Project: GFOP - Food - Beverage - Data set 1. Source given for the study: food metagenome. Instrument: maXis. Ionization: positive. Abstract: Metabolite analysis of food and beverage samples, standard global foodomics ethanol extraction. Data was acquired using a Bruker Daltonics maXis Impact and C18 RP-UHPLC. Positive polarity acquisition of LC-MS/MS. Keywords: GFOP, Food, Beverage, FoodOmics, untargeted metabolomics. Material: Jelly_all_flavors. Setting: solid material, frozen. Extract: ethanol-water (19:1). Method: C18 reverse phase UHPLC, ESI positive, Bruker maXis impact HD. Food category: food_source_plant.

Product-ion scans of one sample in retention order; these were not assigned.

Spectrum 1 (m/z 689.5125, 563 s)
Ion m/z,rel_int
95.0817,727
183.0401,1179
203.0537,629
233.2242,530
237.2208,701
239.2361,904
251.2328,498
313.2689,550
549.4865,2148
550.4973,1545
563.5026,10000
564.5092,2954
565.5192,616

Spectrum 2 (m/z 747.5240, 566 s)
Ion m/z,rel_int
123.1149,216
148.9947,2142
184.0712,812
194.9997,1043
203.0530,170
265.2475,194
311.2869,158
312.2993,168
313.2738,168
365.1095,147
443.2610,161
465.2339,254
489.2427,130
551.5091,196
563.5051,224
577.5162,1152
578.5203,547
599.5102,175
600.5016,171
601.5191,753
602.5247,331
603.5277,284
621.4847,445
622.4899,255
623.5110,778
624.5135,369
745.4800,1179
747.5234,10000

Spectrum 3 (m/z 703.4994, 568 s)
Ion m/z,rel_int
95.0851,344
107.0845,247
135.1129,305
183.0420,603
239.2379,317
263.2352,319
313.2734,703
365.1042,433
563.5024,239
574.4914,1005
575.5021,6938
576.5070,2539
577.5084,410
603.5389,564
604.5383,281
700.4708,209
703.4975,10000

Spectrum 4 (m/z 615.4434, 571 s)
Ion m/z,rel_int
203.0475,443
223.0590,423
357.0716,380
359.0275,271
615.4454,10000

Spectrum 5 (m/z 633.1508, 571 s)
Ion m/z,rel_int
223.0620,590
224.0641,355
225.0374,176
225.0596,237
267.9945,153
268.9922,259
282.0528,282
285.0019,163
287.0064,186
299.0627,482
300.0619,364
301.0572,261
355.0657,568
356.0693,615
357.0668,1160
358.0683,768
359.0578,235
360.0284,151
365.0995,149
371.1042,180
373.0998,402
431.0853,182
633.1516,10000

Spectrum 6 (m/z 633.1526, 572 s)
Ion m/z,rel_int
223.0636,835
225.0584,507
267.9992,428
268.9894,671
287.0073,641
299.0612,602
300.0608,378
301.0580,805
302.0618,393
343.0137,413
355.0662,964
356.0655,437
357.0673,1641
358.0724,532
365.1024,661
633.1503,10000

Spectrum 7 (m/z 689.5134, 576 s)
Ion m/z,rel_int
109.0982,644
135.1130,529
203.0493,797
239.2328,714
251.2386,842
313.2709,791
325.2706,867
365.1121,587
527.1680,548
549.4871,1327
550.4841,638
561.4847,631
563.5037,10000
564.5061,3845
565.5127,912

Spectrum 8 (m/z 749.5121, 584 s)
Ion m/z,rel_int
95.0843,935
97.1001,503
148.9951,10000
184.0703,1656
194.9995,825
203.0558,567
313.2731,509
365.1015,877
467.2502,1019
563.5022,671
564.4974,677
577.5207,3127
578.5192,1115
579.5199,522
599.5019,671
601.5209,2476
602.5230,1006
603.5283,626
621.4798,1560
621.5451,696
622.4930,928
623.5006,5479
624.5080,2122
746.4833,1154
747.4898,3152
749.5100,5957

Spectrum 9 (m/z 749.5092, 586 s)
Ion m/z,rel_int
95.0817,499
109.0990,579
148.9947,10000
149.1303,461
184.0695,1528
194.9975,853
203.0497,488
365.1046,424
467.2524,697
563.5095,928
577.5205,2317
578.5261,1356
599.5021,1061
601.5209,1432
602.5211,1105
603.5330,445
621.4869,1946
621.5376,445
622.4919,1196
623.5005,5068
624.5037,1678
746.4799,1158
747.4939,2402
749.5129,5542

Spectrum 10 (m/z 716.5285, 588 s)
Ion m/z,rel_int
97.0972,406
121.0960,439
135.1133,524
148.9955,1350
183.0382,1029
201.0483,382
203.0485,1038
251.2381,665
325.2734,576
327.2886,453
339.2932,538
365.1010,713
573.4924,1166
574.4814,665
575.5042,4390
576.5091,2058
577.5197,944
587.5074,883
589.5195,10000
590.5261,2761
591.5268,1137
595.4712,859
713.4977,420

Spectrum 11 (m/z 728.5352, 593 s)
Ion m/z,rel_int
81.0692,384
95.0840,684
109.0987,563
121.0998,361
123.1154,388
133.1013,357
135.1123,489
147.1170,395
148.9972,536
155.0111,344
183.0399,1038
184.0699,499
263.2359,607
265.2519,867
337.2715,614
338.2757,344
339.2840,688
341.3029,347
365.1029,576
599.5040,3611
600.5062,1628
601.5186,10000
602.5223,4062
603.5261,1268
725.5128,438

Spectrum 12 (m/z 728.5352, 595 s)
Ion m/z,rel_int
95.0827,454
121.1003,314
123.1151,426
148.9934,328
149.1292,345
155.0103,334
183.0395,488
261.2180,337
263.2332,797
265.2526,712
337.2732,451
339.2845,743
599.5031,2893
600.5085,1565
601.5195,10000
602.5206,3555
603.5274,959
725.4940,572

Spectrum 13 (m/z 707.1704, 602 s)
Ion m/z,rel_int
73.0444,208
109.0973,185
148.9943,958
203.0493,485
223.0612,376
224.0626,162
225.0503,220
281.0494,187
283.0500,181
285.0038,179
287.0028,214
299.0604,457
300.0606,164
301.0550,220
341.0162,331
343.0127,214
355.0688,605
356.0686,364
357.0659,861
358.0674,222
359.0310,253
360.0256,148
361.0252,284
365.1007,625
371.1019,239
373.1008,199
431.0888,232
455.2505,167
563.5038,709
577.5117,364
585.4832,385
707.1697,10000

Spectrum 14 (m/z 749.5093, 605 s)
Ion m/z,rel_int
148.9951,10000
150.0011,439
184.0742,757
195.0022,1111
203.0527,428
265.2525,443
284.8127,448
467.2554,1166
469.2674,698
487.2812,403
563.5057,737
564.5089,409
577.5188,1489
578.5317,533
579.4274,563
599.5002,1211
600.5132,832
601.5203,2642
602.5191,1031
603.5281,658
605.5540,379
621.4846,2690
622.5186,623
623.5018,4709
624.5080,2152
625.5181,1076
626.5226,468
627.5471,478
641.5129,428
746.4780,1086
747.4971,3069
749.5117,6938

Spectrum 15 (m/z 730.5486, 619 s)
Ion m/z,rel_int
95.0823,435
109.0978,493
123.1134,495
135.1151,1011
137.1297,388
148.9934,1556
149.1311,465
155.0037,352
183.0379,1184
184.0728,391
247.2399,636
263.2332,500
265.2502,1948
266.2534,345
339.2876,1274
340.2922,585
579.5233,696
600.5055,396
601.5157,4353
602.5253,2251
603.5366,10000
604.5387,4412
605.5408,1256
727.5200,1422
728.5212,352

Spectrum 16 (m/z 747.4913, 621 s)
Ion m/z,rel_int
95.0832,578
148.9943,10000
149.9974,433
170.9766,457
195.0016,629
203.0556,500
265.2509,980
301.2084,394
327.2228,621
339.2868,309
465.2314,504
467.2477,601
469.2635,886
491.2467,637
563.5069,504
577.5226,684
599.5029,859
601.5184,1070
602.5179,519
603.5355,4116
604.5366,1488
605.5476,832
619.4659,598
620.4706,320
621.4884,1362
622.4904,601
623.4989,2238
624.4987,906
625.5164,4353
626.5232,715
641.5102,375
745.4793,1792
747.4956,8828

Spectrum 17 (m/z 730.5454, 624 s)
Ion m/z,rel_int
95.0836,633
109.0995,342
121.0966,335
135.1144,442
148.9947,1367
149.1315,415
155.0090,374
183.0385,912
247.2381,447
265.2502,1332
339.2879,1630
340.2904,345
579.5215,737
601.5168,3369
602.5226,1595
603.5350,10000
604.5374,4578
605.5428,715
727.5165,1388

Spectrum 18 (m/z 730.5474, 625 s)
Ion m/z,rel_int
95.0836,538
97.0998,424
109.0988,305
111.1133,300
121.0999,397
123.1138,414
135.1145,500
148.9953,1299
149.1302,520
183.0391,966
265.2526,1144
266.2550,323
339.2865,1532
340.2923,311
579.5230,725
600.5071,306
601.5154,2817
602.5217,1394
603.5337,10000
604.5367,3669
605.5407,933
727.5142,1489

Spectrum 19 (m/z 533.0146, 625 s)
Ion m/z,rel_int
203.0519,1215
282.2802,1138
365.1027,10000
366.1039,1292
367.1133,619

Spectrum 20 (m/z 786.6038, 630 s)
Ion m/z,rel_int
184.0710,10000
185.0732,603
603.5387,1111
604.5413,320
783.1879,1510
784.1914,1414
786.6039,1101

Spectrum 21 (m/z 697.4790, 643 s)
Ion m/z,rel_int
95.0828,447
109.0986,529
121.0999,624
123.1142,454
135.1109,309
137.1309,373
148.9948,10000
183.0403,665
190.9002,419
203.0512,380
237.2189,742
239.2350,851
265.2526,440
313.2720,478
339.2914,490
365.1042,744
441.2379,985
443.2505,483
549.4883,2605
550.4891,1196
551.5024,1244
552.5026,545
571.4694,4385
572.4772,1772
573.4854,1954
574.4869,773
575.5027,4951
576.5081,1177
577.5200,1148
599.5045,457
601.5091,316
603.5361,526
697.4791,5249

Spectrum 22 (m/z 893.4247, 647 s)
Ion m/z,rel_int
148.9949,5596
443.2533,490
469.2650,844
575.5002,547
577.5209,1479
578.5203,490
597.4840,1343
598.5023,358
599.4988,3223
600.5078,1555
601.5096,486
722.4832,424
723.4986,3506
724.4996,1504
725.5084,10000
726.5127,5093
727.5051,598
728.5109,467
745.4740,424
746.4808,443
747.4951,372
748.5010,372

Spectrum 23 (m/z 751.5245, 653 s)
Ion m/z,rel_int
148.9946,10000
167.0022,497
265.2509,485
469.2710,1379
470.2698,413
601.5133,594
603.5320,2295
604.5395,1306
605.5414,350
623.4994,1244
624.5067,791
625.5160,4434
626.5228,2115
627.5252,667
747.4912,395
748.4922,2705
749.5068,2321
751.5264,6851

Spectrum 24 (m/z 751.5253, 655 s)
Ion m/z,rel_int
95.0840,393
148.9951,10000
469.2701,1533
470.2701,569
601.5172,630
603.5336,2382
604.5393,859
623.5005,1092
624.4951,417
625.5186,4744
626.5204,1938
627.5231,535
747.4904,332
748.4995,2637
749.5052,2317
751.5281,6494

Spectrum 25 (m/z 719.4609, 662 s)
Ion m/z,rel_int
95.0835,540
148.9950,10000
183.0405,1195
203.0497,2076
265.2482,470
301.2103,1282
441.2375,1259
443.2536,789
463.2202,864
465.2353,882
573.4925,719
575.5037,4756
576.5056,737
577.5185,5205
578.5236,1577
579.5300,453
595.4664,829
597.4844,4966
598.4847,1247
599.4973,551
625.5185,667
717.4438,609
719.4572,8838

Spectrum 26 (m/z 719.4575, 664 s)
Ion m/z,rel_int
95.0859,401
148.9951,10000
149.9984,401
170.9751,797
203.0468,944
239.2399,446
265.2508,812
299.1961,502
301.2093,974
365.1027,411
441.2369,1765
443.2506,751
463.2211,1553
465.2356,634
466.2353,396
469.2777,396
573.4850,522
575.5013,3958
576.5032,665
577.5186,5034
578.5214,1177
595.4683,670
597.4863,5264
598.4915,1055
599.5040,431
603.5395,781
625.5150,497
717.4435,477
719.4617,9448

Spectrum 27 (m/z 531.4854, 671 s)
Ion m/z,rel_int
365.1046,2230
366.1067,390
408.7891,199
531.4852,10000

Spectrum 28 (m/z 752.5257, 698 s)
Ion m/z,rel_int
109.0992,378
148.9948,10000
149.9987,340
265.2516,677
469.2678,1148
470.2722,696
601.5209,384
603.5352,2957
604.5355,1028
605.5474,322
623.5020,990
624.5007,778
625.5158,5352
626.5202,2263
627.5225,532
749.5052,3000
750.5121,1105
752.5320,2837

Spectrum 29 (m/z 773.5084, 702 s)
Ion m/z,rel_int
170.9792,555
325.2146,201
327.2265,1556
328.2245,366
435.2253,179
469.2690,1539
470.2696,359
489.2406,239
491.2486,1515
492.2513,368
771.4940,2786
773.5079,10000

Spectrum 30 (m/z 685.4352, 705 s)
Ion m/z,rel_int
685.4360,10000

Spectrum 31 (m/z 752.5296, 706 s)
Ion m/z,rel_int
148.9948,10000
167.0055,507
265.2527,401
469.2700,1089
470.2675,303
601.5238,693
603.5330,2859
604.5355,984
623.4961,782
624.5044,834
625.5157,4822
626.5219,1810
627.5236,605
643.5214,475
749.5023,2812
750.5122,887
752.5303,2668

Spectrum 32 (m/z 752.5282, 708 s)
Ion m/z,rel_int
148.9950,10000
265.2483,399
467.2505,356
469.2649,1192
470.2665,309
601.5184,470
603.5329,1766
604.5421,965
623.5004,1121
625.5184,4363
626.5183,2070
627.5237,477
643.5255,329
749.5059,2898
750.5062,938
752.5276,3005

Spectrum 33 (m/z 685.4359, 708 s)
Ion m/z,rel_int
671.1124,105
685.4368,10000

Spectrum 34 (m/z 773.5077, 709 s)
Ion m/z,rel_int
170.9776,510
211.0112,182
325.2168,258
327.2268,1323
328.2306,276
365.1076,193
469.2694,1143
470.2716,254
491.2523,861
492.2580,334
719.4637,167
771.4900,3342
773.5060,10000

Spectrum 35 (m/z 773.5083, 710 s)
Ion m/z,rel_int
170.9763,413
211.0119,178
326.2101,178
327.2266,1165
328.2320,360
435.2285,260
467.2531,169
469.2711,1148
470.2701,275
471.2693,176
489.2312,392
491.2500,961
492.2527,368
719.4661,188
770.4775,275
771.4952,2634
773.5085,10000

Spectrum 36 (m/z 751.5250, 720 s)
Ion m/z,rel_int
97.0998,351
148.9949,10000
149.9994,360
167.0018,334
170.9769,334
265.2481,539
301.2107,568
469.2674,1669
470.2712,813
487.2752,329
491.2501,403
492.2555,665
559.5219,555
601.5171,763
603.5343,2791
604.5402,1149
605.5388,329
623.5015,1516
624.4989,525
625.5172,3755
626.5175,1793
627.5266,365
643.5371,305
747.4882,797
748.4973,6514
749.5057,3572
751.5258,5488

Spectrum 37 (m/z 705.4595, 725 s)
Ion m/z,rel_int
183.0391,923
226.9539,676
265.2498,733
577.5169,3544
578.5218,1269
641.5058,550
690.1325,648
705.4646,10000

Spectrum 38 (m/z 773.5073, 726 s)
Ion m/z,rel_int
170.9775,384
325.2146,168
327.2260,1207
328.2271,334
469.2668,771
470.2772,207
489.2291,227
491.2505,1393
492.2484,218
641.5173,312
642.5131,186
771.4921,3757
773.5060,10000

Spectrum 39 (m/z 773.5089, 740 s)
Ion m/z,rel_int
170.9793,620
226.9500,208
325.2137,270
327.2257,933
328.2301,305
469.2639,1009
470.2682,472
489.2372,262
491.2472,1317
492.2539,429
771.4909,4004
773.5069,10000

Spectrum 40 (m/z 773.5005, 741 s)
Ion m/z,rel_int
124.9371,178
170.9748,685
226.9476,335
325.2062,234
326.2128,262
327.2249,1439
365.1064,215
463.2204,204
467.2520,185
469.2675,1179
470.2717,339
489.2316,372
491.2478,1271
492.2520,449
771.4909,3674
773.5067,10000
